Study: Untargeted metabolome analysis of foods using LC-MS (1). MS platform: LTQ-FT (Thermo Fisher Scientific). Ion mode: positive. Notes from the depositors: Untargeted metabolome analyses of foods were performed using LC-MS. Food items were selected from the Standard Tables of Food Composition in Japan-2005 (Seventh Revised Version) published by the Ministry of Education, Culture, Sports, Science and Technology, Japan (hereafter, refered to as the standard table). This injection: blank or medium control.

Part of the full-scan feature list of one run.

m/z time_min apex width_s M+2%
613.750 54.88 5.7e3 10 -
690.465 54.88 5.3e3 12 -
789.097 54.88 4.0e3 8 -
552.376 54.88 3.8e3 10 -
424.908 54.88 3.3e3 12 -
460.316 54.88 2.7e3 8 -
394.567 55.01 2.9e3 28 -
613.762 55.04 6.1e3 23 -
789.116 55.04 5.0e3 23 -
552.387 55.04 4.1e3 27 -
424.916 55.04 3.2e3 30 -
460.324 55.04 2.6e3 22 -
920.633 55.04 2.6e3 58 -
789.092 55.11 2.7e3 10 -
690.455 55.14 3.7e3 14 -
325.210 55.14 2.5e3 38 -
198.185 55.17 2.7e3 79 -
613.807 55.20 4.4e3 6 -
552.423 55.20 3.2e3 8 -
613.788 55.27 6.0e3 12 -
789.147 55.27 4.9e3 24 -
552.412 55.27 3.6e3 8 -
394.583 55.27 3.2e3 16 -
552.378 55.44 3.9e3 10 -
424.910 55.48 3.5e3 19 -
394.562 55.48 3.4e3 46 -
502.179 55.51 2.6e3 30 -
613.771 55.55 6.0e3 20 -
424.925 55.55 3.6e3 30 -
394.573 55.55 3.4e3 58 -
1380.924 55.55 3.2e3 24 -
460.332 55.55 2.5e3 26 -
424.920 55.61 2.8e3 14 -
613.789 55.65 6.0e3 14 -
552.410 55.65 3.8e3 14 -
789.146 55.68 4.4e3 12 -
789.162 55.75 3.9e3 14 -
613.779 55.78 6.0e3 24 -
552.403 55.81 4.1e3 12 -
920.654 55.81 2.6e3 28 -
690.512 55.84 4.8e3 18 -
325.210 55.84 2.5e3 22 -
690.465 55.91 2.8e3 14 -
517.343 55.91 2.6e3 458 -
789.179 55.95 3.0e3 24 -
424.939 55.95 2.5e3 22 -
613.805 55.98 4.8e3 14 -
690.534 55.98 4.5e3 26 -
552.428 55.98 3.1e3 18 -
480.489 55.98 3.0e3 1139 -
198.185 56.01 2.8e3 73 -
613.794 56.07 6.0e3 14 -
552.417 56.07 4.1e3 36 -
394.588 56.07 3.6e3 20 -
1380.990 56.07 3.5e3 24 -
424.942 56.07 3.1e3 22 -
987.609 56.07 2.5e3 32 -
690.520 56.11 5.9e3 16 -
789.162 56.11 4.3e3 16 -
920.679 56.11 2.5e3 22 -
392.287 56.14 3.6e3 47 -
613.748 56.30 4.9e3 16 -
552.412 56.37 3.6e3 19 -
249.206 56.40 3.3e3 33 -
290.196 56.40 2.5e3 37 -
325.210 56.40 2.5e3 23 -
789.104 56.50 4.8e3 17 -
552.379 56.50 4.3e3 10 -
394.564 56.50 2.7e3 12 -
460.318 56.50 2.7e3 18 -
690.485 56.56 6.1e3 27 -
613.767 56.56 5.9e3 35 -
789.122 56.56 4.6e3 18 -
552.393 56.56 3.6e3 53 -
424.921 56.56 3.3e3 27 -
460.334 56.59 2.5e3 42 -
394.576 56.69 3.5e3 43 -
424.930 56.72 3.7e3 27 -
502.183 56.72 2.7e3 33 -
249.206 56.72 2.6e3 10 -
424.939 56.76 2.9e3 6 -
198.185 56.79 3.0e3 27 -
1380.941 56.85 3.8e3 66 -
424.925 56.85 3.3e3 25 -
690.516 57.01 4.6e3 27 -
392.287 57.01 3.5e3 56 -
325.210 57.20 2.7e3 11 -
613.763 57.30 5.6e3 11 -
249.206 57.30 3.4e3 51 -
394.577 57.33 2.9e3 15 -
789.144 57.36 5.0e3 23 -
552.405 57.36 4.5e3 23 -
424.930 57.36 4.3e3 7 -
394.581 57.36 4.2e3 30 -
1380.961 57.36 3.5e3 30 -
1104.784 57.36 3.0e3 30 -
920.657 57.36 2.7e3 55 -
789.188 57.42 4.2e3 11 -
789.155 57.45 5.1e3 17 -
552.414 57.45 4.2e3 35 -
552.428 57.51 2.9e3 11 -
424.939 57.64 3.4e3 20 -
1380.979 57.64 3.4e3 24 -
394.583 57.64 3.3e3 30 -
613.756 57.67 5.1e3 11 -
392.287 57.67 3.6e3 45 -
789.120 57.70 4.1e3 11 -
613.805 57.82 3.3e3 17 -
460.346 57.85 2.6e3 56 -
789.143 57.92 4.4e3 28 -
424.931 57.92 3.3e3 13 -
394.577 57.92 3.3e3 15 -
378.248 57.92 3.1e3 77 -
690.501 57.95 5.9e3 13 -
198.185 57.95 2.5e3 62 -
690.527 57.98 5.1e3 28 -
613.802 57.98 4.9e3 11 -
789.159 57.98 3.9e3 24 -
552.422 57.98 3.4e3 7 -
249.206 57.98 3.1e3 37 -
613.757 58.04 5.1e3 15 -
424.914 58.04 2.8e3 13 -
318.191 58.07 2.5e3 19 -
424.921 58.10 3.5e3 24 -
920.641 58.16 2.7e3 15 -
613.767 58.19 5.7e3 24 -
552.394 58.19 3.9e3 20 -
394.567 58.19 2.9e3 19 -
460.330 58.19 2.5e3 15 -
392.287 58.25 4.2e3 43 -
552.411 58.25 3.8e3 19 -
690.511 58.35 5.6e3 15 -
789.152 58.35 4.2e3 15 -
690.523 58.38 5.3e3 11 -
613.800 58.38 5.0e3 7 -
552.421 58.38 3.5e3 9 -
394.589 58.38 3.2e3 11 -
424.941 58.38 3.0e3 9 -
613.790 58.41 5.8e3 15 -
249.206 58.44 3.5e3 77 -
552.400 58.51 4.0e3 11 -
1380.937 58.51 3.6e3 13 -
424.926 58.51 3.5e3 28 -
394.574 58.51 3.3e3 11 -
1104.763 58.51 2.6e3 15 -
378.248 58.54 3.6e3 37 -
552.391 58.57 3.7e3 11 -
424.920 58.57 3.3e3 15 -
613.811 58.66 5.1e3 11 -
394.597 58.66 3.1e3 15 -
552.427 58.66 3.1e3 7 -
424.948 58.66 2.9e3 13 -
394.576 58.69 3.1e3 16 -
440.267 58.69 2.7e3 21 -
552.409 58.75 4.1e3 9 -
424.935 58.75 3.5e3 9 -
394.583 58.75 3.0e3 16 -
460.345 58.75 2.8e3 9 -
690.518 58.81 5.6e3 9 -
690.498 58.84 5.6e3 10 -
789.136 58.84 4.4e3 12 -
479.849 58.84 2.6e3 288 -
392.287 58.87 3.8e3 22 -
920.670 58.87 3.0e3 31 -
394.586 58.87 2.9e3 33 -
789.154 58.90 5.0e3 23 -
378.248 58.96 3.6e3 29 -
1380.973 58.96 3.4e3 27 -
392.287 59.11 2.8e3 7 -
424.939 59.11 2.8e3 26 -
394.590 59.14 2.9e3 24 -
552.415 59.17 3.9e3 13 -
440.267 59.17 2.6e3 37 -
460.349 59.17 2.5e3 38 -
198.185 59.23 3.0e3 78 -
789.177 59.27 4.6e3 20 -
392.287 59.27 3.6e3 15 -
394.597 59.27 3.3e3 20 -
613.838 59.33 5.6e3 19 -
789.216 59.33 4.2e3 13 -
424.961 59.36 2.9e3 17 -
266.232 59.39 2.9e3 48 -
613.821 59.42 5.8e3 23 -
613.799 59.55 6.1e3 19 -
552.421 59.55 4.2e3 19 -
424.945 59.55 3.4e3 35 -
460.354 59.55 2.7e3 17 -
392.287 59.58 3.4e3 15 -
789.192 59.61 4.2e3 23 -
552.441 59.61 3.7e3 19 -
394.605 59.61 2.5e3 22 -
198.185 59.64 2.8e3 45 -
552.433 59.67 4.7e3 19 -
920.702 59.67 2.8e3 47 -
440.267 59.67 2.5e3 28 -
394.600 59.71 3.7e3 32 -
613.799 59.73 6.2e3 9 -
378.248 59.73 4.1e3 39 -
392.287 59.77 3.6e3 41 -
424.940 59.77 3.5e3 13 -
